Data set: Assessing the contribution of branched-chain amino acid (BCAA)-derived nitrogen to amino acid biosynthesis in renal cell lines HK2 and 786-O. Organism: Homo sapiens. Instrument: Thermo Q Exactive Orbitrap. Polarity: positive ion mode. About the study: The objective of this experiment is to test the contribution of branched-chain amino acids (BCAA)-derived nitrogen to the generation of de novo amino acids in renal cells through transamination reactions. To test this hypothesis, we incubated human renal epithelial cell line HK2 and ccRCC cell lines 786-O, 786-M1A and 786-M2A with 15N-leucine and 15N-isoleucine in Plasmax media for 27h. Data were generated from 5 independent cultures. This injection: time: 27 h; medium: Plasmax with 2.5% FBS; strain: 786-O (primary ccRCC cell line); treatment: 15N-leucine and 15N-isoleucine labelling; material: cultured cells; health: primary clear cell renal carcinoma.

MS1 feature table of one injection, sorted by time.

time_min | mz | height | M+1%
10.79 | 266.189 | 3.0e5 | -
10.81 | 250.050 | 1.9e6 | 10
10.81 | 270.147 | 3.2e5 | -
10.81 | 261.200 | 2.9e5 | -
10.83 | 111.117 | 1.2e6 | -
10.83 | 154.135 | 7.6e5 | -
10.83 | 318.201 | 4.6e5 | -
10.83 | 182.128 | 4.1e5 | -
10.85 | 114.091 | 2.6e6 | -
10.85 | 135.101 | 1.1e6 | -
10.85 | 165.102 | 1.0e6 | -
10.85 | 98.984 | 7.3e5 | -
10.85 | 155.154 | 6.9e5 | -
10.85 | 158.639 | 4.6e5 | -
10.85 | 205.081 | 4.2e5 | -
10.85 | 277.111 | 2.6e5 | -
10.88 | 379.254 | 5.5e5 | -
10.88 | 246.217 | 4.8e5 | -
10.90 | 248.196 | 8.8e5 | -
10.90 | 200.103 | 4.3e5 | -
10.90 | 280.205 | 2.8e5 | -
10.92 | 90.091 | 2.5e6 | -
10.92 | 135.042 | 2.4e6 | 5
10.92 | 383.268 | 4.7e5 | -
10.92 | 387.190 | 3.8e5 | -
10.92 | 261.264 | 3.1e5 | -
10.92 | 320.192 | 2.8e5 | -
10.94 | 130.620 | 2.7e6 | -
10.94 | 275.134 | 1.7e6 | 18
10.94 | 113.071 | 1.2e6 | -
10.94 | 88.039 | 7.7e5 | -
10.94 | 182.152 | 6.5e5 | 29
10.94 | 178.008 | 6.4e5 | -
10.94 | 341.221 | 4.6e5 | -
10.94 | 377.275 | 4.0e5 | -
10.94 | 116.034 | 3.4e5 | -
10.94 | 133.097 | 2.8e5 | -
10.96 | 162.076 | 8.3e5 | -
10.96 | 147.113 | 5.7e5 | -
10.96 | 256.165 | 4.5e5 | -
